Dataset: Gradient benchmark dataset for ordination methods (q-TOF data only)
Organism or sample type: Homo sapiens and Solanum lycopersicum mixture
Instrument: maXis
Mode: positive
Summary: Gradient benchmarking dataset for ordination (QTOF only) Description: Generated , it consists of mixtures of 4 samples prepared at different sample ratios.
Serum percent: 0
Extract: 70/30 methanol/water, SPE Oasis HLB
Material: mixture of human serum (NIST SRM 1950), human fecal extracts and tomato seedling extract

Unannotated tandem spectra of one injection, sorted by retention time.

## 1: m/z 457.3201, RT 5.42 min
98.9826,50
119.0845,21
121.0997,21
149.0928,28
155.0081,100
159.1157,21
161.1288,23
175.1474,22
185.1310,19
187.1472,24
189.1646,21
191.1421,31
203.1773,37
313.2725,54

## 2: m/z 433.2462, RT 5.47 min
85.0271,22
133.1034,48
135.0806,40
147.1163,21
159.1153,34
161.1305,31
165.0904,60
175.1449,19
255.2115,25
256.2112,21
273.2204,31
331.2223,66
355.2256,52
373.2348,100

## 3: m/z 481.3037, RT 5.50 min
95.0844,12
107.0835,10
137.0918,10
149.0949,26
149.1340,12
165.0908,100
166.0930,29
189.1271,9
205.1188,17
311.2545,13
421.2925,65
422.2958,20
479.2905,9
481.3100,97

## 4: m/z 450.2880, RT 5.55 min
107.0822,6
109.1010,7
119.0824,6
149.0964,11
165.0892,23
166.0892,6
178.0456,6
189.1245,14
190.9641,6
196.0622,8
278.2854,15
282.2762,20
296.2913,6
313.2722,100

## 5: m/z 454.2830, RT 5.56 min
155.0086,4
239.2365,3
282.2780,18
283.2817,4
313.2727,100
314.2760,21
315.2798,2

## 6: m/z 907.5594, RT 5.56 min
216.0610,5
282.2751,6
313.2730,100
314.2755,18
315.2787,2
393.2392,10
394.2419,2
417.2591,2
436.2816,25
437.2839,6
454.2926,82
455.2952,17
456.2979,2

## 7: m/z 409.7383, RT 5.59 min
136.9287,20
149.0947,100
150.0993,9
154.9389,16
172.9521,22
175.1127,14
189.1260,68
190.1283,7
190.9608,36
192.9566,12
203.1406,8
210.9664,24
228.9777,34
246.9863,10

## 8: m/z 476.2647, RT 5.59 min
121.0993,5
149.0929,4
164.0834,4
165.0908,100
195.0068,4
205.1016,4
255.2119,4
301.2185,4
313.2712,25
314.2792,5
415.2209,5
433.2318,48
434.2307,7
442.3377,6

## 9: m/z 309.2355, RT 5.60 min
79.0529,17
81.0675,26
91.0525,46
93.0677,59
95.0836,100
97.0637,11
105.0684,36
107.0839,67
109.0993,47
119.0840,20
121.0993,19
123.1137,10
133.1001,16
135.1140,14

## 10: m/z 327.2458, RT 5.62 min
79.0526,25
81.0684,26
91.0523,58
93.0685,77
95.0830,100
96.0869,14
105.0676,44
107.0836,66
109.0997,61
119.0825,20
121.1000,49
133.1007,15
135.1145,30
267.1638,27

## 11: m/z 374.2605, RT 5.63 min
107.0492,13
121.0995,6
123.0422,100
124.0451,5
133.0656,5
137.0594,6
145.0642,6
147.0802,6
149.0582,9
163.0742,16
177.0907,6
217.1957,8
267.1599,6
301.1678,5

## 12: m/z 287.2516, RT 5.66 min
91.0528,24
93.0668,56
95.0836,100
104.1049,33
107.0843,27
109.1008,43
121.0993,39
124.9971,14
135.1137,14
172.9537,22
184.0713,70
190.9617,23
216.9783,38
228.9798,13
